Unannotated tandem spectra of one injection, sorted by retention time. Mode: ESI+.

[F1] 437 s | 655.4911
peak_list <- data.frame(peak_mz = c(252.257, 264.255, 265.239, 282.266, 283.268, 300.276, 301.277, 303.219, 304.225, 317.197, 319.212, 321.235, 333.230, 334.232, 335.246, 343.214, 344.218, 357.231, 373.226, 602.577, 620.594, 621.597, 638.610, 639.614, 653.477, 655.492),
  rel = c(4, 12, 7, 35, 5, 17, 4, 16, 4, 4, 12, 5, 45, 10, 7, 33, 6, 5, 4, 3, 7, 4, 29, 12, 100, 61))

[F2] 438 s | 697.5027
peak_list <- data.frame(peak_mz = c(321.233, 322.235, 343.214, 344.218, 377.258, 378.261, 697.500),
  rel = c(5, 3, 92, 21, 100, 28, 12))

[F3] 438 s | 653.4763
peak_list <- data.frame(peak_mz = c(264.254, 265.241, 282.266, 300.278, 317.197, 319.214, 333.230, 334.233, 335.246, 336.248, 337.263, 341.200, 343.214, 344.217, 345.217, 357.231, 373.226, 638.609, 639.615, 653.476),
  rel = c(7, 3, 14, 8, 7, 7, 72, 17, 8, 3, 3, 3, 47, 13, 3, 6, 6, 12, 4, 100))

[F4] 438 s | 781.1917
peak_list <- data.frame(peak_mz = c(184.053, 185.057, 223.047, 281.038, 284.999, 299.050, 300.052, 301.046, 321.232, 322.234, 355.061, 356.062, 357.059, 358.059, 359.019, 360.021, 361.022, 365.196, 371.091, 373.091, 430.085, 431.082, 463.278, 599.495, 778.536, 779.537, 779.591, 781.191),
  rel = c(32, 2, 4, 2, 3, 3, 4, 2, 10, 2, 11, 5, 6, 2, 2, 3, 5, 3, 2, 2, 2, 2, 2, 2, 4, 2, 2, 100))

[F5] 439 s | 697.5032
peak_list <- data.frame(peak_mz = c(321.232, 322.235, 343.214, 344.217, 377.258, 378.261, 379.264, 697.503),
  rel = c(5, 5, 89, 21, 100, 23, 4, 9))

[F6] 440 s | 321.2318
peak_list <- data.frame(peak_mz = c(95.057, 109.037, 123.055, 124.058, 135.056, 137.070, 179.123, 180.126, 265.165, 266.169, 303.221, 321.231),
  rel = c(4, 9, 53, 4, 7, 4, 100, 13, 33, 3, 4, 38))

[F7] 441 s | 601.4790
peak_list <- data.frame(peak_mz = c(95.055, 105.043, 122.072, 181.105, 197.055, 253.091, 267.104, 282.265, 293.199, 299.301, 317.197, 318.201, 319.212, 320.217, 321.229, 322.231, 391.196, 411.198, 498.358, 557.498, 598.454, 599.323, 599.463, 601.480),
  rel = c(2, 6, 4, 2, 2, 2, 2, 4, 2, 3, 17, 6, 37, 6, 23, 5, 3, 2, 3, 2, 27, 6, 62, 100))

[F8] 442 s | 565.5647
peak_list <- data.frame(peak_mz = c(281.282, 282.267, 283.270, 284.278, 299.294, 300.299, 309.316, 310.299, 311.303, 327.326, 328.331, 563.352, 565.565),
  rel = c(24, 95, 20, 3, 25, 7, 20, 100, 26, 20, 9, 5, 8))

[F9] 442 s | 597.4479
peak_list <- data.frame(peak_mz = c(81.039, 95.058, 99.016, 104.080, 105.042, 111.054, 122.068, 139.049, 255.110, 282.266, 310.297, 311.304, 312.317, 317.195, 319.181, 319.215, 320.214, 321.227, 341.144, 341.198, 353.185, 539.311, 595.263, 595.437, 597.448),
  rel = c(7, 4, 6, 6, 4, 4, 4, 4, 4, 8, 8, 4, 3, 45, 5, 20, 11, 15, 3, 10, 5, 4, 4, 5, 100))

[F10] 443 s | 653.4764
peak_list <- data.frame(peak_mz = c(264.255, 265.240, 282.267, 283.268, 300.279, 301.200, 310.301, 317.198, 318.201, 319.214, 320.216, 321.232, 327.327, 333.230, 334.233, 335.247, 336.250, 343.215, 344.219, 357.230, 358.234, 359.236, 373.226, 638.606, 639.615, 653.476),
  rel = c(5, 2, 13, 2, 3, 3, 2, 13, 3, 24, 4, 2, 2, 52, 13, 15, 3, 34, 8, 30, 9, 2, 3, 6, 2, 100))

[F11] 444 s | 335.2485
peak_list <- data.frame(peak_mz = c(95.057, 105.043, 109.038, 109.073, 123.055, 124.058, 133.075, 135.056, 136.057, 137.071, 139.086, 147.024, 179.124, 180.127, 184.960, 193.139, 213.108, 279.182, 303.222, 333.198, 335.249),
  rel = c(5, 7, 4, 8, 26, 5, 4, 6, 4, 4, 3, 3, 100, 7, 4, 6, 4, 6, 13, 6, 22))

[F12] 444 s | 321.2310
peak_list <- data.frame(peak_mz = c(95.057, 109.037, 123.055, 124.058, 135.055, 137.073, 179.123, 180.127, 265.165, 266.170, 303.220, 321.232),
  rel = c(5, 13, 48, 6, 9, 4, 100, 12, 28, 6, 4, 30))

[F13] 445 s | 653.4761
peak_list <- data.frame(peak_mz = c(282.267, 319.213, 320.218, 333.230, 334.233, 335.247, 336.252, 341.197, 343.214, 344.218, 357.231, 358.234, 373.229, 653.476),
  rel = c(5, 19, 3, 100, 27, 23, 5, 6, 65, 15, 24, 9, 7, 22))

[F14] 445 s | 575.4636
peak_list <- data.frame(peak_mz = c(95.056, 122.070, 123.015, 135.090, 173.096, 176.047, 179.122, 183.039, 193.067, 195.121, 235.227, 237.086, 245.211, 263.109, 263.220, 264.230, 277.206, 281.234, 291.188, 319.217, 320.219, 321.228, 401.206, 572.398, 573.297, 573.443, 573.491, 575.461),
  rel = c(6, 5, 2, 5, 2, 3, 3, 2, 3, 2, 3, 3, 2, 2, 2, 3, 4, 2, 2, 20, 6, 4, 2, 6, 2, 10, 7, 100))

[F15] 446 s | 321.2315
peak_list <- data.frame(peak_mz = c(109.038, 123.055, 135.055, 179.123, 180.125, 265.166, 303.220, 321.231),
  rel = c(10, 28, 5, 100, 9, 13, 3, 21))

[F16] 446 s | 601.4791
peak_list <- data.frame(peak_mz = c(105.043, 122.068, 123.074, 177.106, 195.081, 197.060, 209.064, 237.093, 282.263, 299.292, 301.206, 303.216, 317.194, 319.215, 320.219, 321.230, 322.228, 557.509, 558.506, 598.483, 598.522, 599.279, 599.360, 599.465, 601.481),
  rel = c(4, 2, 1, 2, 2, 1, 3, 2, 3, 2, 2, 2, 2, 39, 8, 20, 3, 1, 2, 2, 3, 1, 2, 8, 100))

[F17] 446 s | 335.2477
peak_list <- data.frame(peak_mz = c(81.039, 83.057, 93.040, 109.038, 121.077, 123.010, 123.055, 135.055, 136.064, 147.092, 173.112, 175.132, 177.106, 179.122, 180.126, 193.138, 235.115, 261.207, 279.182, 303.219, 333.140, 333.196, 335.247),
  rel = c(8, 7, 6, 15, 5, 6, 28, 10, 5, 4, 8, 4, 8, 100, 14, 6, 6, 6, 5, 7, 6, 7, 19))

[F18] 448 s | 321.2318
peak_list <- data.frame(peak_mz = c(95.056, 107.057, 109.038, 121.073, 123.055, 124.059, 135.056, 179.123, 180.126, 247.154, 265.165, 303.221, 321.231),
  rel = c(5, 6, 12, 4, 53, 4, 7, 100, 7, 3, 31, 3, 31))

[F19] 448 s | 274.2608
peak_list <- data.frame(peak_mz = c(70.033, 88.046, 100.048, 106.060, 179.063, 191.072, 218.087, 230.121, 230.233, 254.231, 256.249, 272.136, 274.260),
  rel = c(4, 7, 8, 10, 5, 6, 4, 7, 7, 7, 21, 4, 100))

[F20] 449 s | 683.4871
peak_list <- data.frame(peak_mz = c(132.078, 279.218, 282.267, 299.296, 309.317, 310.296, 319.212, 321.232, 327.322, 333.230, 341.200, 343.215, 344.220, 349.223, 351.171, 355.216, 365.200, 365.255, 387.243, 388.242, 551.327, 583.478, 607.395, 622.029, 623.456, 663.459, 681.272, 683.488),
  rel = c(75, 15, 30, 14, 16, 27, 21, 17, 21, 56, 16, 59, 21, 23, 12, 21, 12, 20, 100, 22, 15, 13, 16, 29, 13, 25, 13, 15))

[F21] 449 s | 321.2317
peak_list <- data.frame(peak_mz = c(81.039, 95.055, 105.042, 107.059, 109.037, 109.075, 119.059, 121.074, 123.055, 124.058, 125.069, 133.079, 135.055, 137.073, 149.075, 179.123, 180.126, 193.139, 205.141, 265.167, 266.169, 279.186, 285.203, 303.218, 319.155, 319.217, 321.231),
  rel = c(8, 7, 4, 7, 12, 5, 6, 3, 100, 8, 4, 5, 9, 9, 6, 68, 8, 5, 4, 61, 11, 3, 3, 5, 3, 4, 50))

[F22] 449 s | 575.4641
peak_list <- data.frame(peak_mz = c(105.042, 134.981, 144.821, 197.059, 205.047, 251.114, 252.251, 253.255, 264.254, 265.238, 272.243, 276.253, 282.266, 283.270, 300.282, 301.280, 318.290, 319.219, 475.350, 536.496, 537.515, 554.512, 555.517, 572.461, 572.512, 573.435, 573.497, 575.467),
  rel = c(4, 3, 3, 5, 4, 5, 11, 4, 20, 13, 7, 6, 56, 10, 30, 5, 6, 16, 4, 7, 5, 26, 25, 7, 5, 13, 10, 100))

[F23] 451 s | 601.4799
peak_list <- data.frame(peak_mz = c(123.028, 123.054, 133.075, 137.034, 141.107, 165.033, 166.063, 175.129, 177.108, 179.085, 223.072, 239.106, 265.169, 282.264, 299.296, 319.216, 320.216, 321.230, 322.232, 325.155, 345.190, 349.196, 598.452, 598.519, 599.338, 599.464, 601.481),
  rel = c(3, 3, 3, 3, 3, 3, 2, 3, 3, 3, 3, 5, 3, 3, 3, 44, 11, 13, 6, 3, 4, 3, 3, 7, 3, 31, 100))

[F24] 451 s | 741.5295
peak_list <- data.frame(peak_mz = c(119.059, 195.079, 337.260, 341.198, 373.231, 405.257, 407.295, 425.304, 461.281, 462.210, 462.290, 463.279, 574.485, 575.481, 597.496, 601.517, 622.043, 655.488, 657.506, 677.475, 709.501, 710.505, 711.523, 712.532, 738.506, 739.499, 739.659, 741.531),
  rel = c(1, 1, 1, 2, 1, 2, 1, 1, 2, 1, 1, 1, 3, 1, 1, 1, 1, 2, 1, 2, 6, 3, 2, 1, 2, 1, 1, 100))

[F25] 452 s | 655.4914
peak_list <- data.frame(peak_mz = c(282.264, 319.214, 320.219, 333.231, 334.236, 335.246, 336.250, 337.262, 339.276, 341.198, 342.203, 343.215, 357.228, 373.227, 374.231, 375.243, 653.476, 655.491),
  rel = c(1, 7, 2, 5, 1, 3, 1, 1, 1, 6, 1, 3, 1, 5, 1, 2, 2, 100))

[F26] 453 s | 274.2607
peak_list <- data.frame(peak_mz = c(88.047, 102.064, 106.060, 191.066, 193.084, 205.084, 230.232, 231.126, 254.235, 256.249, 257.255, 272.246, 274.261),
  rel = c(10, 5, 10, 5, 6, 5, 8, 4, 14, 17, 3, 3, 100))

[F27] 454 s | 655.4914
peak_list <- data.frame(peak_mz = c(319.214, 320.217, 321.227, 333.229, 335.245, 337.263, 341.199, 343.211, 375.242, 653.481, 655.491),
  rel = c(6, 1, 1, 1, 1, 1, 2, 1, 2, 1, 100))

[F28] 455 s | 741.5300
peak_list <- data.frame(peak_mz = c(119.059, 120.064, 321.233, 333.238, 341.201, 355.207, 373.226, 387.242, 388.248, 405.255, 419.226, 445.265, 461.202, 461.282, 463.208, 463.268, 597.482, 599.510, 622.030, 655.490, 656.496, 677.471, 681.477, 709.505, 710.513, 739.511, 739.679, 741.531),
  rel = c(9, 2, 4, 2, 9, 2, 3, 10, 2, 6, 3, 2, 3, 2, 2, 2, 2, 2, 2, 7, 2, 2, 2, 6, 4, 3, 2, 100))

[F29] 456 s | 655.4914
peak_list <- data.frame(peak_mz = c(319.213, 320.218, 321.228, 333.230, 335.247, 336.252, 337.265, 338.266, 339.275, 341.197, 343.213, 357.229, 359.246, 373.227, 375.242, 376.246, 653.479, 655.491),
  rel = c(20, 5, 2, 2, 4, 1, 4, 1, 1, 1, 2, 1, 1, 1, 6, 1, 1, 100))

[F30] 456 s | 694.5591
peak_list <- data.frame(peak_mz = c(83.056, 95.058, 109.074, 119.057, 135.093, 149.109, 227.111, 243.195, 261.206, 279.217, 320.221, 321.232, 322.230, 335.248, 337.263, 338.267, 343.216, 353.259, 354.264, 359.207, 417.255, 575.498, 597.482, 599.506, 615.496, 616.499, 622.032, 691.472),
  rel = c(8, 8, 12, 11, 11, 11, 14, 8, 22, 17, 7, 33, 7, 26, 100, 14, 16, 34, 9, 8, 10, 8, 18, 8, 25, 11, 8, 10))

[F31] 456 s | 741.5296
peak_list <- data.frame(peak_mz = c(89.013, 106.042, 119.059, 151.092, 321.225, 333.234, 335.206, 341.199, 355.216, 363.166, 365.198, 373.225, 377.262, 377.312, 387.241, 388.245, 419.227, 461.201, 461.278, 601.516, 622.028, 655.484, 709.512, 738.517, 739.414, 739.547, 739.698, 741.531),
  rel = c(2, 3, 14, 3, 4, 4, 2, 5, 3, 5, 4, 4, 3, 4, 19, 9, 6, 7, 6, 3, 3, 6, 3, 2, 2, 3, 4, 100))

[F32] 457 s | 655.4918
peak_list <- data.frame(peak_mz = c(135.093, 177.107, 179.123, 195.081, 279.180, 303.218, 317.196, 319.214, 320.218, 321.230, 333.232, 334.235, 335.248, 336.254, 337.264, 341.197, 342.202, 343.214, 344.221, 357.228, 373.230, 375.242, 376.249, 588.497, 589.498, 621.441, 653.476, 655.491),
  rel = c(2, 1, 3, 1, 2, 2, 3, 31, 8, 5, 9, 3, 9, 2, 4, 11, 3, 6, 2, 6, 5, 9, 3, 4, 1, 2, 7, 100))

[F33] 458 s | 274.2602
peak_list <- data.frame(peak_mz = c(88.046, 102.064, 105.041, 106.057, 191.067, 205.085, 218.093, 230.233, 231.135, 256.248, 274.260),
  rel = c(9, 5, 5, 8, 7, 6, 5, 8, 5, 24, 100))

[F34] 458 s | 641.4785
peak_list <- data.frame(peak_mz = c(179.123, 319.215, 321.232, 322.235),
  rel = c(11, 9, 100, 24))

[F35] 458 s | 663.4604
peak_list <- data.frame(peak_mz = c(321.232, 341.200, 342.204, 343.215, 344.219, 345.221, 661.460, 661.501, 661.564, 663.460),
  rel = c(6, 11, 7, 100, 27, 7, 3, 6, 4, 34))

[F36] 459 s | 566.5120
peak_list <- data.frame(peak_mz = c(95.056, 108.054, 121.075, 133.077, 135.092, 147.094, 247.228, 259.227, 264.258, 272.245, 273.249, 276.255, 277.258, 282.267, 294.268, 310.299, 338.294, 350.295, 368.305, 530.491),
  rel = c(3, 4, 3, 6, 6, 3, 3, 7, 5, 9, 4, 100, 26, 9, 10, 13, 4, 3, 5, 6))

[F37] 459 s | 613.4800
peak_list <- data.frame(peak_mz = c(105.041, 123.017, 137.032, 181.067, 193.062, 249.095, 276.257, 280.223, 281.285, 282.267, 283.270, 299.292, 310.294, 311.305, 317.196, 319.214, 327.324, 331.213, 333.196, 333.231, 334.231, 335.237, 483.265, 565.566, 611.312, 611.371, 611.467, 613.480),
  rel = c(1, 2, 1, 1, 1, 1, 2, 2, 1, 4, 2, 2, 3, 1, 1, 6, 1, 2, 1, 21, 2, 1, 1, 1, 1, 2, 21, 100))

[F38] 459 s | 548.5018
peak_list <- data.frame(peak_mz = c(83.057, 97.070, 105.038, 109.074, 122.074, 123.091, 132.078, 133.077, 135.092, 136.095, 147.094, 155.122, 217.176, 253.092, 259.226, 272.244, 276.255, 277.259, 282.267, 294.270, 338.297, 350.301, 365.205, 368.313, 530.495, 545.343, 545.457, 546.495),
  rel = c(3, 4, 4, 6, 4, 5, 4, 4, 6, 4, 5, 3, 5, 5, 15, 19, 100, 19, 4, 5, 6, 4, 4, 6, 4, 4, 4, 5))

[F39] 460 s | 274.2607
peak_list <- data.frame(peak_mz = c(70.035, 88.045, 105.041, 106.059, 129.045, 191.067, 254.232, 256.247, 272.224, 274.259),
  rel = c(3, 14, 4, 10, 3, 8, 4, 14, 4, 100))

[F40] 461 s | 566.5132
peak_list <- data.frame(peak_mz = c(96.052, 97.074, 108.054, 109.075, 133.075, 147.095, 259.226, 272.244, 273.249, 276.255, 277.257, 282.270, 294.265, 295.272, 310.301, 338.296, 350.297, 368.308, 530.495, 548.503),
  rel = c(6, 6, 4, 3, 4, 4, 9, 10, 4, 100, 25, 9, 14, 3, 8, 3, 4, 7, 4, 4))

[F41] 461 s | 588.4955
peak_list <- data.frame(peak_mz = c(72.997, 105.039, 123.017, 176.048, 181.062, 197.096, 261.202, 279.216, 280.224, 284.105, 325.150, 329.146, 343.213, 345.120, 363.084, 383.148, 501.243, 585.518, 586.475, 588.498),
  rel = c(5, 5, 7, 6, 7, 5, 5, 7, 5, 4, 4, 5, 9, 5, 4, 5, 5, 9, 7, 100))

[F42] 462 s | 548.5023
peak_list <- data.frame(peak_mz = c(86.066, 105.043, 119.062, 139.054, 179.086, 195.079, 197.060, 209.061, 259.220, 276.253, 282.261, 294.268, 295.136, 300.277, 349.152, 391.274, 457.234, 545.366),
  rel = c(22, 23, 22, 24, 37, 23, 28, 24, 30, 100, 48, 33, 23, 38, 24, 22, 21, 45))

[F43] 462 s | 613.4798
peak_list <- data.frame(peak_mz = c(282.267, 310.301, 319.214, 331.215, 332.215, 333.230, 334.233, 335.251, 611.329, 611.467, 613.480),
  rel = c(1, 2, 1, 6, 1, 18, 4, 1, 1, 2, 100))

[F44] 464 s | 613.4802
peak_list <- data.frame(peak_mz = c(123.015, 133.079, 195.080, 277.204, 279.223, 281.283, 282.264, 282.949, 299.294, 305.244, 307.154, 310.302, 311.145, 315.217, 319.215, 327.331, 331.213, 332.216, 333.230, 334.234, 611.230, 611.358, 611.462, 613.479),
  rel = c(1, 1, 1, 1, 1, 2, 2, 1, 3, 1, 1, 3, 1, 1, 5, 1, 28, 6, 17, 5, 1, 1, 2, 100))

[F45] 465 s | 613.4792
peak_list <- data.frame(peak_mz = c(123.015, 137.035, 163.053, 181.062, 205.063, 237.093, 271.108, 282.265, 309.162, 310.298, 319.212, 320.217, 327.319, 328.322, 331.215, 332.219, 333.232, 334.237, 565.570, 610.322, 611.346, 611.462, 611.541, 613.479),
  rel = c(3, 3, 2, 2, 2, 2, 2, 7, 2, 4, 29, 3, 2, 3, 60, 11, 23, 3, 2, 2, 3, 10, 3, 100))

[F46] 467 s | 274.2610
peak_list <- data.frame(peak_mz = c(86.029, 88.044, 102.064, 117.043, 205.082, 230.124, 230.229, 254.236, 255.239, 256.251, 274.260),
  rel = c(4, 9, 7, 3, 3, 5, 8, 5, 4, 26, 100))

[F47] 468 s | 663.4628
peak_list <- data.frame(peak_mz = c(81.038, 123.014, 137.037, 195.082, 211.076, 309.155, 311.134, 319.213, 321.150, 321.232, 325.193, 341.198, 342.205, 343.215, 344.220, 350.158, 365.198, 387.241, 495.260, 496.270, 551.325, 576.499, 660.517, 661.386, 661.457, 661.517, 661.580, 663.461),
  rel = c(4, 4, 4, 5, 6, 4, 4, 11, 4, 23, 4, 18, 14, 100, 28, 4, 30, 5, 8, 6, 4, 6, 13, 5, 7, 9, 12, 51))

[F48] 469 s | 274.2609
peak_list <- data.frame(peak_mz = c(84.049, 102.063, 105.041, 106.059, 155.065, 179.064, 230.125, 254.234, 255.242, 256.247, 274.261),
  rel = c(3, 6, 4, 5, 4, 4, 7, 6, 3, 19, 100))

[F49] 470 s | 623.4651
peak_list <- data.frame(peak_mz = c(303.219, 331.944, 343.213, 344.218, 393.968, 413.977, 415.964, 455.980, 475.987, 477.980, 540.005, 558.016, 621.419),
  rel = c(4, 5, 100, 27, 4, 4, 5, 5, 4, 7, 25, 10, 5))

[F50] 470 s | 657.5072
peak_list <- data.frame(peak_mz = c(97.036, 179.123, 195.080, 303.222, 305.226, 319.215, 320.220, 321.232, 322.229, 335.245, 336.243, 337.265, 339.277, 341.198, 342.203, 343.211, 357.232, 359.241, 361.227, 373.225, 374.229, 377.255, 378.264, 460.293, 600.540, 655.489, 655.571, 657.507),
  rel = c(1, 2, 1, 3, 1, 5, 5, 5, 2, 3, 1, 1, 1, 9, 4, 2, 1, 1, 1, 4, 2, 1, 1, 1, 1, 2, 2, 100))

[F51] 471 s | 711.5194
peak_list <- data.frame(peak_mz = c(335.247, 336.247, 337.263, 343.214, 344.213, 357.231, 358.234, 359.235, 375.242, 377.259, 378.263, 379.263, 495.265, 496.271, 497.278, 551.330, 552.325, 599.512, 600.509, 607.407, 608.397, 657.501, 663.452, 664.451, 679.489, 680.496, 681.500, 711.519),
  rel = c(4, 2, 1, 4, 1, 25, 6, 2, 3, 30, 9, 2, 4, 2, 1, 4, 2, 2, 2, 2, 3, 2, 4, 1, 12, 5, 2, 100))

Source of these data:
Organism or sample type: Connopus acervatus
Mass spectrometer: impact HD
Run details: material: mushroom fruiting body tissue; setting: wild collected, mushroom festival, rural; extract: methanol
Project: Mount Pisgah Mushrooms 2019 Samples
